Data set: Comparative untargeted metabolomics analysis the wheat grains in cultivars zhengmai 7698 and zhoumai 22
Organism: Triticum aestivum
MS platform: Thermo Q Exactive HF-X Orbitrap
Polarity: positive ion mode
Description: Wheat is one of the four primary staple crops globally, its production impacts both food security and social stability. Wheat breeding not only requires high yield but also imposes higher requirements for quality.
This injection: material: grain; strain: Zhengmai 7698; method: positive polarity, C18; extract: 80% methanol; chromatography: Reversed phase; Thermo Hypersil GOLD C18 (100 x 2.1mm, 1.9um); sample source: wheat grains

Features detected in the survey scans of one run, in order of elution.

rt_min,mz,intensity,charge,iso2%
6.41,811.308,1.2e7,1,17
6.41,238.086,8.6e6,2,-
6.41,611.304,6.6e6,1,-
6.41,394.139,3.7e6,-,-
6.42,363.250,2.0e7,1,-
6.42,451.230,1.0e7,-,-
6.42,195.102,6.9e6,-,-
6.43,275.089,1.0e7,-,-
6.43,291.268,5.9e6,-,-
6.44,367.282,2.0e7,1,-
6.44,432.238,9.5e6,-,-
6.44,297.071,3.4e6,-,-
6.45,365.266,1.7e7,1,-
6.45,311.219,1.7e7,1,-
6.45,511.324,4.7e6,1,-
6.46,613.319,1.8e7,1,-
6.47,321.242,1.2e7,1,-
6.47,253.141,3.8e6,-,-
6.48,361.235,2.5e7,1,-
6.48,180.136,2.1e7,1,-
6.48,263.125,2.0e7,1,-
6.48,210.149,5.5e6,-,-
6.48,339.054,5.2e6,-,-
6.49,509.308,1.2e7,1,-
6.49,232.131,1.2e7,1,-
6.49,242.211,1.1e7,1,-
6.49,398.258,7.0e6,-,-
6.49,650.366,3.5e6,1,-
6.49,458.363,1.2e7,1,-
6.49,531.258,9.1e6,1,-
6.49,615.334,5.5e6,1,-
6.50,223.064,2.0e7,-,-
6.50,264.055,1.3e7,1,-
6.50,325.027,3.7e6,-,-
6.51,265.053,9.7e6,-,-
6.51,237.079,8.5e6,-,-
6.51,348.990,8.3e6,-,-
6.51,395.290,8.2e6,1,-
6.51,417.274,4.3e6,-,-
6.51,446.363,3.4e6,-,-
6.52,221.151,1.9e7,1,-
6.52,179.107,1.8e7,1,-
6.52,269.078,1.5e7,1,-
6.52,213.146,7.7e6,-,-
6.52,350.987,7.6e6,-,-
6.52,337.210,6.2e6,-,-
6.52,241.141,4.9e6,-,-
6.53,407.240,1.0e7,1,-
6.54,239.162,1.1e7,1,-
6.54,247.131,1.0e7,-,-
6.54,225.149,4.8e6,-,-
6.54,211.167,3.3e6,-,-
6.55,361.285,1.7e7,1,-
6.55,335.183,1.5e7,1,-
6.55,412.357,3.8e6,1,-
6.56,205.120,9.7e6,-,-
6.56,183.138,6.3e6,-,-
6.56,424.357,4.6e6,1,-
6.56,239.125,3.7e6,-,-
6.57,261.146,8.6e6,1,-
6.57,279.069,3.6e6,-,-
6.57,415.211,3.6e6,-,-
6.57,505.334,3.5e6,-,-
6.58,437.194,2.3e7,1,-
6.58,440.352,9.5e6,1,-
6.58,223.167,6.1e6,-,-
6.58,278.071,4.7e6,-,-
6.59,415.052,8.3e6,1,22
6.59,529.334,4.7e6,1,-
6.59,235.132,4.2e6,-,-
6.59,363.301,4.0e6,-,-
6.60,334.235,2.1e7,1,-
6.60,257.115,1.5e7,1,-
6.60,403.293,1.4e7,1,-
6.60,381.311,1.0e7,1,-
6.60,309.204,1.0e7,1,-
6.60,253.177,8.4e6,1,-
6.60,355.150,7.1e6,1,-
6.60,209.118,4.3e6,-,-
6.61,311.185,1.1e7,1,-
6.62,337.235,2.3e7,1,-
6.62,158.154,2.0e7,1,-
6.62,180.136,5.3e6,-,-
6.62,423.178,5.3e6,1,-
6.62,279.232,3.7e6,-,-
6.63,249.110,1.5e7,1,-
6.63,406.353,1.3e7,1,-
6.63,384.308,1.3e7,1,-
6.63,237.112,8.2e6,-,-
6.63,181.050,4.3e6,-,-
6.63,381.195,3.5e6,-,-
6.64,256.263,2.3e7,1,-
6.64,293.211,1.7e7,1,-
6.64,355.186,1.0e7,1,-
6.64,275.201,9.2e6,1,-
6.64,277.179,8.2e6,1,-
6.64,149.023,6.7e6,-,-
6.64,228.269,4.8e6,-,-
6.65,299.162,7.0e6,-,-
6.66,317.172,1.6e7,1,-
